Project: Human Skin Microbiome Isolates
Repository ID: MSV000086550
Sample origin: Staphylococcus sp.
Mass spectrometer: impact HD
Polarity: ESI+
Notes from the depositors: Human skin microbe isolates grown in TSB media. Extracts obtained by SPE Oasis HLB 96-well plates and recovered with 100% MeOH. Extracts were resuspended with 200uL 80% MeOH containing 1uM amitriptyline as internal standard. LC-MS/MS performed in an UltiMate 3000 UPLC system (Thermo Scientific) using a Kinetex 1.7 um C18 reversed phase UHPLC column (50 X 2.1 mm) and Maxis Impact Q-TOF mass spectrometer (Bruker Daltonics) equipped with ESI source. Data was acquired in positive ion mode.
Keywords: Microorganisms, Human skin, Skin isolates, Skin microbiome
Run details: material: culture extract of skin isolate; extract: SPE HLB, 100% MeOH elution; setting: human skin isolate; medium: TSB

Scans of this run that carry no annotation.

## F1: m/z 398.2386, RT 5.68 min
398.2377: 100 / 110.0450: 4 / 283.2560: 3 / 396.2196: 3

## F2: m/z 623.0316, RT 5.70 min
540.0041: 100 / 623.0314: 80 / 477.9858: 41 / 558.0140: 34 / 475.9902: 23 / 393.9643: 23 / 455.9831: 21 / 331.9445: 16 / 413.9708: 15 / 415.9671: 15 / 541.0063: 10 / 351.9523: 9 / 289.9317: 8 / 457.9783: 7 / 373.9571: 6 / 287.9360: 6 / 269.9241: 5 / 290.9163: 5 / 353.9474: 5 / 395.9611: 5 / 620.4425: 5 / 329.9492: 4 / 311.9367: 4 / 333.9418: 4 / 125.9689: 4 / 478.9850: 4 / 352.9370: 4 / 309.9408: 4 / 291.9257: 4 / 619.4391: 4 / 274.9197: 4 / 245.9235: 4 / 349.9570: 4 / 411.9746: 4 / 292.9113: 3 / 494.0024: 3

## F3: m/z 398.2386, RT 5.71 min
398.2378: 100 / 110.0455: 3 / 123.0976: 2

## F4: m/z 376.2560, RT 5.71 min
145.0798: 100 / 119.0620: 74 / 159.0973: 61 / 117.0465: 23 / 131.0636: 20 / 120.0640: 13 / 86.0332: 12 / 146.0834: 12 / 143.0652: 6 / 160.1022: 6 / 133.0798: 5 / 376.2556: 4 / 157.0816: 4 / 185.1139: 4 / 91.0277: 4 / 148.9905: 3 / 138.0670: 3

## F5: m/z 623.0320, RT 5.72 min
540.0041: 100 / 623.0317: 80 / 477.9851: 39 / 558.0151: 34 / 393.9634: 24 / 475.9902: 24 / 455.9829: 20 / 413.9710: 16 / 415.9663: 15 / 331.9446: 12 / 351.9516: 10 / 289.9325: 10 / 541.0068: 9 / 457.9780: 7 / 269.9252: 6 / 353.9482: 5 / 290.9169: 5 / 620.4436: 5 / 329.9482: 5 / 333.9397: 5 / 287.9362: 5 / 373.9580: 5 / 395.9596: 5 / 125.9686: 4 / 391.9678: 4 / 291.9273: 4 / 478.9834: 4 / 311.9370: 4 / 559.0170: 4 / 352.9365: 4 / 619.4405: 3

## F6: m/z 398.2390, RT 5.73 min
398.2370: 100 / 283.2496: 21 / 311.2867: 8 / 86.0322: 6 / 175.1281: 6 / 297.2699: 6

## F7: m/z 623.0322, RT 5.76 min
540.0037: 100 / 623.0319: 92 / 477.9851: 37 / 558.0142: 33 / 475.9900: 22 / 393.9639: 21 / 455.9835: 21 / 413.9711: 13 / 415.9661: 12 / 331.9444: 12 / 541.0062: 9 / 351.9512: 9 / 289.9321: 8 / 457.9795: 6 / 290.9159: 5 / 353.9460: 5 / 373.9564: 5 / 291.9286: 4 / 395.9597: 4 / 559.0179: 4 / 329.9480: 4 / 287.9352: 4 / 333.9403: 4

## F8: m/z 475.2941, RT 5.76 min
251.0329: 100 / 307.0985: 77 / 363.1631: 67 / 308.1027: 22 / 252.0378: 16 / 364.1685: 12 / 269.0445: 5 / 311.2830: 4 / 419.2269: 4 / 309.1041: 4

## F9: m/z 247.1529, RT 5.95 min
124.0638: 100 / 148.0659: 25 / 120.0555: 19 / 154.0537: 15 / 107.0362: 14 / 165.0930: 12 / 98.0333: 8 / 70.0362: 6 / 149.0678: 6 / 83.0323: 5

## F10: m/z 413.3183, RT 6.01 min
413.3189: 100 / 311.2875: 12 / 312.2880: 5

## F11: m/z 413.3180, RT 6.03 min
413.3185: 100 / 311.2837: 29 / 119.0604: 6 / 312.2905: 6

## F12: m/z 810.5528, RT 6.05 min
550.5171: 100 / 551.5212: 42 / 552.5240: 12 / 532.5046: 5 / 324.3191: 3

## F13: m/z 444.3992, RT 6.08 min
311.2847: 100 / 325.3001: 29 / 312.2877: 27 / 326.3059: 12 / 444.3993: 6

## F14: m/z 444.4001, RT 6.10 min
311.2842: 100 / 312.2876: 25 / 325.3006: 13 / 444.3995: 7 / 326.3041: 6

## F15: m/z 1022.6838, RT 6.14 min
685.4504: 100 / 1022.6809: 61 / 686.4539: 45 / 441.2663: 39 / 582.4151: 32 / 469.3231: 19 / 681.4772: 18 / 554.3578: 15 / 328.1731: 15 / 360.2041: 14 / 526.3586: 14 / 564.4017: 14 / 451.3141: 13 / 697.4328: 13 / 909.5892: 13 / 1004.6727: 13 / 229.1030: 13 / 338.2241: 12 / 227.1641: 12 / 86.0701: 12 / 1005.6893: 12 / 459.2738: 11 / 357.2387: 10 / 667.4421: 10 / 199.1618: 10 / 583.4105: 10 / 891.5988: 10 / 342.1925: 10 / 555.3616: 9 / 245.1701: 9 / 995.7092: 9 / 201.1052: 8 / 470.3252: 8 / 228.1615: 8 / 679.4404: 8 / 794.5664: 8

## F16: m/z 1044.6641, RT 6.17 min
1044.6632: 100 / 200.9325: 3

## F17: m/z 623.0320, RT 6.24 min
540.0046: 100 / 623.0312: 87 / 477.9866: 35 / 558.0151: 34 / 393.9643: 23 / 475.9900: 21 / 455.9839: 21 / 413.9700: 14 / 415.9671: 14 / 331.9453: 12 / 351.9511: 9 / 541.0074: 9 / 289.9326: 7 / 457.9804: 6 / 395.9591: 5 / 329.9486: 5 / 290.9165: 5 / 269.9257: 5 / 478.9843: 4 / 333.9395: 4 / 391.9680: 4 / 353.9472: 4 / 125.9685: 4 / 373.9600: 4

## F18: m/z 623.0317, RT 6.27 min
540.0045: 100 / 623.0321: 87 / 477.9858: 42 / 558.0159: 32 / 393.9639: 25 / 475.9896: 25 / 455.9828: 21 / 413.9713: 15 / 331.9449: 15 / 415.9664: 14 / 351.9519: 11 / 541.0054: 10 / 289.9315: 8 / 457.9784: 8 / 353.9479: 5 / 269.9242: 5 / 290.9158: 5 / 291.9277: 5 / 333.9411: 5 / 287.9361: 5 / 125.9686: 5 / 478.9848: 4 / 329.9499: 4 / 395.9616: 4 / 391.9713: 4 / 349.9558: 4 / 373.9582: 4

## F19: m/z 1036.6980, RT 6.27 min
685.4503: 100 / 1036.7004: 65 / 686.4567: 36 / 441.2648: 32 / 596.4235: 30 / 352.2411: 28 / 465.3287: 27 / 328.1775: 25 / 227.1593: 24 / 483.3387: 22 / 578.4129: 19 / 711.4567: 18 / 695.4932: 17 / 199.1633: 16 / 342.1955: 16 / 370.2515: 16 / 687.4526: 15 / 1018.6891: 14 / 597.4341: 14 / 360.2010: 14 / 554.3552: 13 / 677.4885: 13 / 245.1703: 12 / 667.4412: 12 / 201.1091: 12 / 326.2337: 12 / 395.2550: 11 / 86.0676: 11 / 712.4568: 10 / 924.6071: 10 / 938.6348: 9 / 810.5288: 9 / 353.2477: 9 / 442.2650: 9 / 572.3666: 8 / 1008.7029: 8

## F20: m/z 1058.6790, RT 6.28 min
1058.6798: 100 / 814.5010: 1

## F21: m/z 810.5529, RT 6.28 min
550.5173: 100 / 551.5225: 57 / 552.5226: 14 / 807.6009: 3

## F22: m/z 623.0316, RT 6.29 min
540.0032: 100 / 623.0315: 90 / 477.9855: 37 / 558.0148: 34 / 393.9639: 23 / 475.9894: 22 / 455.9811: 19 / 413.9709: 14 / 415.9653: 13 / 331.9438: 12 / 541.0060: 8 / 351.9518: 8 / 289.9315: 6 / 457.9766: 6 / 329.9494: 5 / 269.9239: 5 / 353.9456: 5 / 287.9353: 4 / 309.9422: 4 / 290.9150: 4 / 291.9283: 4 / 395.9606: 4 / 391.9687: 4 / 559.0174: 4 / 373.9573: 4 / 311.9350: 4 / 125.9690: 4 / 333.9395: 4

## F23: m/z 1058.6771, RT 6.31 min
1058.6808: 100

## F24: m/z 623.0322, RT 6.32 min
540.0043: 100 / 623.0319: 86 / 477.9853: 42 / 558.0158: 36 / 475.9901: 23 / 393.9641: 22 / 455.9826: 19 / 413.9715: 17 / 415.9666: 15 / 331.9446: 13 / 351.9514: 10 / 541.0076: 9 / 289.9314: 7 / 457.9796: 7 / 287.9358: 5 / 395.9594: 5 / 373.9578: 5 / 269.9244: 5 / 290.9160: 5 / 291.9272: 5 / 333.9411: 5 / 353.9479: 5 / 478.9785: 4 / 311.9368: 4 / 329.9485: 4

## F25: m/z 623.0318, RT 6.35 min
540.0036: 100 / 623.0312: 90 / 477.9846: 42 / 558.0149: 35 / 393.9640: 22 / 475.9895: 21 / 455.9829: 18 / 413.9720: 15 / 415.9681: 14 / 331.9448: 13 / 541.0087: 10 / 351.9521: 8 / 289.9314: 8 / 457.9808: 7 / 353.9477: 5 / 269.9244: 5 / 329.9492: 5 / 333.9404: 5 / 287.9359: 5 / 125.9686: 5 / 373.9563: 4 / 290.9161: 4 / 274.9208: 4 / 291.9259: 4 / 311.9377: 4 / 411.9753: 4 / 395.9594: 4

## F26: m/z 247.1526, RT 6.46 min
124.0634: 100 / 148.0656: 20 / 120.0556: 12 / 165.0938: 10 / 154.0515: 10 / 107.0363: 7 / 125.0674: 6 / 98.0332: 4

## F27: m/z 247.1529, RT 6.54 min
124.0640: 100 / 148.0655: 28 / 120.0571: 12 / 165.0939: 8 / 83.0330: 6 / 154.0527: 5 / 107.0364: 5

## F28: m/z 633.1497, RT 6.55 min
633.1509: 100 / 301.0542: 4 / 224.0463: 4 / 184.8709: 3 / 223.0502: 3 / 357.0583: 3 / 356.0615: 3 / 183.1295: 3 / 631.4647: 3 / 299.0533: 2

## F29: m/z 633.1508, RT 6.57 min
633.1501: 100 / 357.0601: 7 / 356.0613: 4 / 631.4479: 3 / 225.0455: 3 / 323.1373: 3 / 299.0497: 3 / 223.0463: 3 / 284.9981: 3 / 300.0544: 2 / 286.9986: 2 / 631.3484: 2 / 289.0908: 2

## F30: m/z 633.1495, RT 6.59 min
633.1484: 100 / 631.4532: 7 / 329.2341: 7 / 286.9945: 7 / 284.9983: 5 / 301.0519: 4 / 356.0577: 4 / 181.0657: 4 / 299.0457: 4 / 358.0615: 3 / 631.3012: 3 / 249.0971: 3 / 373.0886: 3 / 357.0602: 3

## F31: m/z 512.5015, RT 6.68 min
256.2501: 100 / 283.2521: 93 / 512.4969: 44 / 284.2537: 20 / 184.8725: 11 / 257.2520: 9 / 228.2143: 7 / 225.0952: 6 / 339.1685: 5 / 510.3381: 5 / 311.2882: 5 / 193.0629: 5 / 197.0640: 5 / 102.0660: 5 / 509.2649: 5

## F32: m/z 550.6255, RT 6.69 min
550.6268: 100 / 229.1396: 13 / 547.4262: 3 / 184.8690: 3 / 211.1265: 3

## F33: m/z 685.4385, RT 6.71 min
685.4366: 100 / 297.2689: 6 / 311.2793: 4 / 123.0177: 3 / 283.2477: 3 / 682.6342: 3 / 683.4321: 3 / 184.8694: 3

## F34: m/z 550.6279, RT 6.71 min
550.6262: 100 / 229.1391: 11 / 298.3382: 8 / 183.1271: 5 / 326.1981: 5 / 211.1277: 5 / 70.0369: 3 / 209.0614: 3 / 230.1419: 3 / 547.3377: 3 / 283.2623: 3 / 237.0943: 3 / 123.0188: 2 / 548.4355: 2

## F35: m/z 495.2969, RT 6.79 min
495.2973: 100 / 242.8343: 3 / 193.0681: 3 / 197.0608: 2 / 493.2245: 2 / 251.1116: 2 / 277.1349: 2 / 381.1365: 2 / 209.0588: 2 / 425.2079: 2

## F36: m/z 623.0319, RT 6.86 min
540.0037: 100 / 623.0314: 86 / 477.9856: 34 / 558.0154: 34 / 393.9632: 25 / 475.9905: 23 / 455.9837: 20 / 413.9706: 15 / 415.9653: 13 / 331.9445: 12 / 351.9508: 11 / 541.0051: 10 / 289.9312: 7 / 457.9812: 6 / 395.9604: 6 / 353.9478: 5 / 290.9160: 5 / 287.9358: 5 / 125.9687: 4 / 329.9495: 4 / 373.9562: 4 / 309.9413: 4 / 269.9261: 4 / 478.9850: 4

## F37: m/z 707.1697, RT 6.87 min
707.1712: 100 / 608.3862: 6 / 607.3987: 5 / 705.3759: 5 / 357.0578: 5 / 551.3273: 4 / 705.4767: 4 / 495.2725: 3 / 562.4974: 3 / 266.9951: 3 / 356.0634: 3

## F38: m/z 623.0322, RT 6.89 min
540.0036: 100 / 623.0319: 91 / 477.9857: 37 / 558.0150: 33 / 393.9634: 23 / 475.9900: 20 / 455.9814: 18 / 413.9722: 14 / 331.9452: 13 / 415.9672: 13 / 541.0057: 11 / 289.9329: 8 / 351.9519: 8 / 457.9785: 7 / 287.9367: 5 / 478.9830: 5 / 373.9555: 4 / 329.9464: 4 / 353.9464: 4 / 269.9248: 4 / 391.9673: 4 / 291.9270: 4 / 309.9431: 4 / 311.9380: 4 / 290.9154: 4 / 274.9195: 3

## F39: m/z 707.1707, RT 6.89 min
707.1696: 100 / 357.0597: 5 / 495.2623: 3 / 551.3182: 3 / 284.9994: 3 / 705.5098: 3 / 549.4895: 2 / 705.3851: 2 / 356.0594: 2 / 355.0565: 2 / 300.0481: 2 / 437.1839: 2 / 703.4504: 2 / 284.8031: 2 / 663.4495: 1 / 286.0090: 1 / 286.9911: 1 / 607.3917: 1 / 301.0494: 1 / 299.0503: 1

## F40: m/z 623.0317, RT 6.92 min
540.0034: 100 / 623.0322: 81 / 477.9866: 37 / 558.0155: 33 / 475.9893: 24 / 393.9631: 23 / 455.9825: 20 / 415.9685: 16 / 413.9714: 14 / 331.9438: 13 / 351.9512: 11 / 541.0063: 10 / 289.9316: 7 / 353.9472: 6 / 457.9786: 6 / 290.9167: 5 / 269.9252: 5 / 395.9593: 5 / 373.9555: 5 / 329.9495: 5 / 291.9282: 4 / 287.9371: 4 / 311.9357: 4 / 478.9823: 4
